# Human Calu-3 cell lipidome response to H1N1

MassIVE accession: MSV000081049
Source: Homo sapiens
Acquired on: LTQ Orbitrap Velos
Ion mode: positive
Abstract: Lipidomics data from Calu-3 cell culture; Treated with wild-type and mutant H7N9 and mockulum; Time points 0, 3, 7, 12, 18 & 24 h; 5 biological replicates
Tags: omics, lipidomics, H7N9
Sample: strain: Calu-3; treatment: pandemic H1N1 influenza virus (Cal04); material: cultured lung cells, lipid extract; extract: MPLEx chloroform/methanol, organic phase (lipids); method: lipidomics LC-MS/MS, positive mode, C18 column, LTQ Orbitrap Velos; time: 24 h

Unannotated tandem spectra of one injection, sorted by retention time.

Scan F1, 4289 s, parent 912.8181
345.316 (5.13)
546.594 (5.44)
553.665 (6.42)
554.610 (8.78)
556.514 (5.18)
572.671 (7.90)
600.542 (11.08)
601.552 (10.13)
602.589 (7.21)
604.525 (5.95)
606.592 (11.80)
627.573 (42.99)
628.603 (95.02)
629.569 (28.64)
630.615 (42.02)
631.611 (6.43)
655.700 (10.66)
656.635 (40.99)
800.728 (7.54)
814.631 (11.63)
828.861 (5.33)
894.814 (100.00)

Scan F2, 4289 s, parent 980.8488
93.069 (21.95)
95.084 (66.11)
97.100 (22.31)
105.069 (15.49)
107.084 (19.18)
109.100 (44.63)
111.115 (14.09)
121.100 (45.43)
123.115 (22.33)
133.100 (17.35)
135.115 (39.18)
149.131 (20.21)
265.249 (31.20)
339.285 (14.47)
343.295 (18.70)
599.495 (13.89)
603.526 (52.34)
631.557 (28.12)
653.540 (24.57)
657.572 (14.18)
681.572 (100.00)
683.588 (30.52)

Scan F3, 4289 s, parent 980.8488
574.465 (4.40)
575.565 (2.07)
599.555 (3.75)
601.521 (4.76)
603.570 (20.31)
625.438 (3.87)
627.578 (2.32)
631.644 (10.00)
632.635 (2.05)
633.617 (4.97)
634.744 (4.48)
635.706 (3.45)
653.580 (7.04)
655.789 (2.79)
681.571 (32.81)
683.616 (6.83)
945.945 (7.31)
963.833 (100.00)
964.653 (5.95)

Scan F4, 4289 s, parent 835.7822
493.480 (9.53)
549.603 (11.38)
711.768 (8.62)
796.435 (2.49)
817.186 (7.24)
835.778 (100.00)

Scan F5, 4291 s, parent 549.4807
93.069 (5.16)
95.084 (50.83)
97.100 (21.55)
107.084 (5.06)
109.100 (34.62)
111.115 (11.41)
121.100 (25.10)
123.115 (20.13)
135.115 (21.20)
137.131 (12.44)
139.110 (3.07)
149.130 (11.35)
151.147 (4.04)
163.145 (4.28)
165.161 (2.94)
211.203 (10.02)
219.208 (7.11)
237.218 (9.94)
239.233 (6.38)
247.238 (4.35)
265.249 (9.16)
549.480 (100.00)

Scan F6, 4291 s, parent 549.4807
121.084 (6.78)
123.086 (9.80)
135.101 (19.61)
137.152 (12.57)
149.136 (9.11)
151.194 (12.97)
165.105 (7.32)
211.244 (48.09)
219.267 (18.46)
237.188 (89.61)
239.261 (51.48)
247.307 (23.80)
257.256 (4.68)
265.247 (100.00)
266.201 (4.86)
267.297 (9.15)
293.254 (18.34)
313.288 (57.73)
321.396 (11.14)
475.582 (8.96)
531.627 (17.29)
533.473 (5.19)

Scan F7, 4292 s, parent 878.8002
95.084 (11.75)
97.100 (10.28)
109.100 (10.07)
111.116 (4.95)
121.100 (3.74)
123.116 (4.54)
124.998 (3.56)
135.116 (3.67)
137.130 (3.30)
146.980 (5.07)
184.071 (100.00)
239.233 (3.06)
265.249 (8.04)
551.501 (3.76)
577.512 (21.51)
578.513 (15.80)
579.522 (31.96)
580.533 (3.65)
604.529 (7.59)
605.539 (26.27)
695.603 (3.91)
819.609 (4.38)

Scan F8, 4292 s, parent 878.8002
213.097 (16.45)
410.286 (14.59)
538.645 (11.56)
547.633 (14.65)
550.490 (14.21)
551.528 (20.65)
562.383 (11.50)
575.856 (19.32)
577.698 (100.00)
578.558 (56.89)
579.634 (60.03)
581.860 (12.95)
591.707 (36.49)
597.539 (39.59)
599.590 (34.80)
604.497 (13.23)
605.733 (37.11)
609.681 (14.42)
624.301 (14.40)
723.562 (22.50)
819.696 (33.93)
850.068 (28.97)

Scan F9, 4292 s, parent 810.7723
183.967 (36.58)
338.281 (5.71)
390.184 (8.51)
510.742 (5.64)
511.558 (10.10)
523.546 (12.49)
528.623 (7.04)
537.582 (100.00)
551.539 (21.11)
565.527 (19.67)
579.986 (7.98)
630.703 (30.01)
648.508 (28.69)
678.729 (9.68)
681.827 (5.67)
750.434 (21.96)
751.589 (15.89)
752.925 (6.58)
775.493 (11.09)
792.111 (7.64)
793.130 (51.83)
793.789 (44.23)

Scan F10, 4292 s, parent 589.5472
93.069 (7.70)
95.084 (44.43)
97.100 (100.00)
107.084 (7.82)
109.100 (30.32)
111.079 (2.75)
111.116 (49.85)
121.100 (24.01)
123.115 (13.54)
125.131 (10.42)
135.115 (23.75)
137.131 (7.72)
139.110 (2.80)
149.130 (10.73)
151.146 (7.03)
163.146 (5.44)
165.161 (3.47)
177.162 (3.61)
247.238 (5.40)
251.233 (5.34)
265.249 (9.67)
323.289 (4.26)

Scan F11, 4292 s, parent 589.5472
123.147 (10.90)
135.088 (23.66)
149.184 (13.88)
151.076 (10.25)
163.128 (18.40)
177.208 (16.15)
195.158 (8.58)
205.263 (13.95)
219.210 (7.62)
233.272 (15.73)
237.220 (7.87)
251.216 (50.87)
265.218 (62.40)
266.258 (7.90)
289.312 (44.65)
307.266 (100.00)
321.290 (23.28)
323.367 (14.20)
325.365 (24.38)
339.379 (27.44)
515.580 (17.28)
571.654 (13.44)

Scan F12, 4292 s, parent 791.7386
95.085 (26.73)
97.100 (72.12)
103.074 (19.53)
109.100 (18.18)
111.115 (36.45)
117.089 (7.07)
123.116 (8.39)
131.105 (7.13)
148.938 (5.16)
184.071 (77.15)
185.074 (8.07)
229.213 (100.00)
257.244 (56.84)
281.703 (6.10)
342.747 (5.07)
414.272 (5.33)
451.203 (5.32)
495.575 (6.64)
517.544 (5.12)
521.496 (5.68)
616.037 (6.11)
693.480 (5.34)

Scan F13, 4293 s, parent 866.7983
95.084 (10.95)
109.100 (6.79)
123.115 (6.09)
131.084 (5.71)
145.099 (7.64)
159.115 (6.45)
173.130 (7.18)
187.146 (7.35)
199.145 (5.87)
201.161 (23.56)
203.177 (8.08)
215.176 (15.05)
269.223 (5.94)
287.233 (12.88)
295.238 (13.09)
313.248 (100.00)
369.274 (9.53)
537.516 (21.33)
593.532 (6.48)
594.535 (5.72)
611.533 (10.35)
625.512 (6.99)

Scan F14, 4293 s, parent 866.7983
287.246 (4.19)
313.246 (14.82)
369.171 (2.57)
535.471 (4.91)
537.533 (100.00)
538.506 (3.52)
563.612 (12.98)
564.422 (3.58)
566.999 (3.57)
567.676 (2.48)
579.587 (4.25)
580.680 (5.52)
582.636 (4.13)
593.597 (7.40)
599.394 (3.54)
611.610 (54.69)
612.879 (4.01)
625.602 (18.74)
627.506 (28.08)
639.664 (3.57)
699.766 (2.46)
849.876 (14.43)

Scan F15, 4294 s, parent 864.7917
95.084 (22.77)
97.100 (14.20)
109.100 (17.50)
111.116 (5.36)
121.100 (5.14)
123.115 (12.48)
135.115 (4.47)
137.131 (7.69)
149.131 (4.22)
239.233 (12.67)
251.233 (3.64)
265.249 (10.24)
313.268 (3.80)
549.483 (3.25)
551.496 (22.16)
563.495 (36.69)
565.511 (60.25)
577.511 (51.42)
579.527 (21.57)
591.526 (100.00)
605.543 (8.63)
619.557 (4.82)

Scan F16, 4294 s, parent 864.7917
537.670 (2.96)
549.579 (3.07)
551.555 (24.96)
563.545 (40.09)
565.563 (82.37)
566.469 (2.00)
577.550 (66.89)
579.578 (30.08)
591.577 (100.00)
592.270 (2.15)
593.557 (5.99)
605.600 (12.19)
619.576 (3.74)
847.830 (16.43)

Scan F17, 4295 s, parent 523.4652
95.084 (83.45)
97.100 (20.69)
109.100 (53.91)
111.116 (11.90)
123.115 (36.06)
125.131 (2.85)
137.131 (17.60)
151.147 (4.31)
165.162 (2.88)
193.192 (3.69)
211.203 (21.09)
221.225 (2.91)
239.234 (15.26)
523.465 (100.00)

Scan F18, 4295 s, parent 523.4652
123.107 (20.48)
125.101 (3.72)
137.085 (10.31)
151.146 (4.62)
165.127 (3.66)
193.112 (5.36)
211.109 (74.00)
212.223 (2.26)
221.216 (10.06)
239.178 (100.00)
257.290 (2.41)
295.196 (3.71)

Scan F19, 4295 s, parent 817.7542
95.084 (21.55)
97.100 (49.27)
107.084 (4.30)
109.100 (16.87)
111.116 (25.44)
121.100 (8.58)
123.115 (9.59)
125.131 (6.96)
135.115 (7.81)
137.131 (5.85)
139.110 (4.47)
149.131 (8.01)
153.125 (4.92)
163.146 (5.80)
184.071 (100.00)
185.074 (12.21)
219.207 (4.12)
229.213 (12.96)
237.219 (4.81)
257.244 (14.72)
549.477 (4.41)
817.745 (6.19)

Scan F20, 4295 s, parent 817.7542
184.092 (3.33)
281.188 (2.42)
293.209 (5.93)
307.271 (3.31)
313.246 (2.01)
321.191 (5.63)
535.536 (54.49)
543.570 (5.45)
549.494 (26.42)
561.559 (100.00)
563.573 (62.60)
571.673 (4.83)
575.630 (12.15)
589.597 (68.46)
743.881 (3.01)
799.899 (10.20)

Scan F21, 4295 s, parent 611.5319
131.035 (10.37)
187.117 (14.46)
199.110 (12.94)
213.235 (18.99)
215.173 (12.31)
225.257 (39.28)
241.240 (18.56)
247.251 (12.45)
263.326 (41.38)
269.185 (11.82)
281.183 (60.54)
287.291 (9.80)
295.213 (66.21)
297.171 (16.58)
307.349 (11.50)
311.230 (15.71)
313.174 (37.98)
325.268 (13.90)
343.351 (10.85)
351.266 (13.45)
369.239 (100.00)
371.301 (20.94)

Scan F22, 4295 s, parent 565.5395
95.085 (78.37)
96.088 (8.30)
97.100 (100.00)
98.103 (28.42)
109.100 (58.40)
110.103 (9.88)
111.116 (39.04)
112.119 (14.03)
121.100 (7.75)
123.115 (28.81)
125.131 (9.37)
126.134 (3.96)
135.115 (10.57)
137.131 (10.83)
151.146 (6.94)
152.149 (4.77)
165.163 (5.64)
239.235 (12.04)
253.248 (7.71)
266.253 (4.24)
282.275 (6.56)
310.306 (8.48)

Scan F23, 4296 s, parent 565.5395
121.128 (23.15)
123.165 (18.84)
135.137 (46.31)
137.083 (40.14)
155.198 (31.25)
164.195 (23.65)
165.181 (26.90)
180.161 (18.66)
225.228 (35.56)
239.250 (70.75)
253.201 (82.78)
263.317 (18.08)
264.299 (20.28)
265.279 (18.90)
282.344 (69.64)
289.291 (25.38)
291.333 (40.40)
297.349 (36.37)
307.339 (78.81)
308.297 (100.00)
323.313 (22.34)
324.387 (33.89)

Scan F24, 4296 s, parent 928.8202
91.053 (20.13)
93.069 (27.91)
95.084 (76.07)
97.100 (30.93)
105.069 (20.91)
107.084 (21.50)
109.100 (53.22)
111.115 (19.49)
119.084 (21.58)
121.100 (48.93)
123.115 (30.03)
135.115 (32.01)
265.249 (22.23)
271.239 (21.01)
315.264 (25.90)
339.285 (29.44)
341.301 (43.48)
579.527 (87.26)
605.542 (98.39)
627.526 (100.00)
629.543 (71.88)
655.558 (61.96)

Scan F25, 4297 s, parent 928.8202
289.273 (2.42)
297.287 (2.05)
315.311 (3.21)
341.352 (3.31)
577.511 (4.93)
579.567 (27.71)
599.633 (2.26)
601.560 (3.68)
603.629 (8.78)
605.549 (48.19)
627.524 (43.87)
629.631 (26.20)
631.542 (7.29)
633.570 (2.25)
655.576 (19.31)
893.831 (7.24)
911.793 (100.00)
912.552 (3.87)

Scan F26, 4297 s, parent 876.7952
95.084 (16.43)
97.100 (8.29)
109.100 (12.49)
111.115 (4.94)
121.100 (8.19)
123.115 (5.49)
135.115 (7.57)
137.130 (2.95)
149.130 (5.58)
163.148 (2.51)
165.161 (2.92)
239.235 (6.21)
247.239 (3.47)
265.249 (16.83)
313.272 (4.05)
339.286 (3.67)
549.483 (2.85)
575.499 (7.09)
577.511 (100.00)
579.527 (8.71)
603.526 (46.75)
605.538 (4.22)

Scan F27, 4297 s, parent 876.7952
549.650 (2.24)
575.541 (9.84)
577.556 (100.00)
578.595 (2.30)
579.624 (9.23)
603.653 (38.16)
605.513 (5.75)
607.656 (2.11)
859.949 (16.03)

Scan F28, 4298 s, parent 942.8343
93.069 (9.45)
95.085 (50.00)
97.100 (19.74)
107.084 (10.09)
109.100 (39.60)
111.116 (9.69)
121.100 (27.22)
123.115 (19.21)
135.115 (27.71)
137.131 (10.30)
149.131 (13.33)
265.249 (23.22)
339.285 (10.02)
589.513 (11.36)
601.512 (19.09)
603.526 (34.11)
615.527 (31.76)
617.543 (30.18)
629.542 (43.77)
643.557 (100.00)
645.574 (42.53)
657.573 (15.53)

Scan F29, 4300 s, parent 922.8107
95.084 (11.94)
126.026 (9.01)
184.071 (100.00)
193.990 (10.41)
197.769 (9.41)
202.168 (10.24)
205.208 (10.05)
280.781 (8.89)
282.071 (9.19)
415.867 (8.74)
421.345 (9.30)
507.250 (10.11)
529.990 (9.13)
545.305 (9.49)
563.486 (11.35)
577.510 (14.34)
584.491 (10.63)
593.981 (11.03)
596.707 (10.46)
642.526 (10.65)
853.806 (11.03)

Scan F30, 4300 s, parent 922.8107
263.253 (39.24)
408.497 (42.12)
487.569 (33.78)
553.501 (34.87)
579.828 (37.33)
590.372 (50.33)
599.696 (81.63)
601.808 (70.77)
608.641 (53.46)
611.563 (41.21)
619.049 (61.25)
625.686 (97.39)
639.717 (87.27)
654.577 (98.73)
666.600 (35.17)
712.558 (40.78)
740.054 (95.63)
801.931 (56.70)
851.789 (36.96)
866.961 (57.00)
905.775 (100.00)
906.609 (41.87)
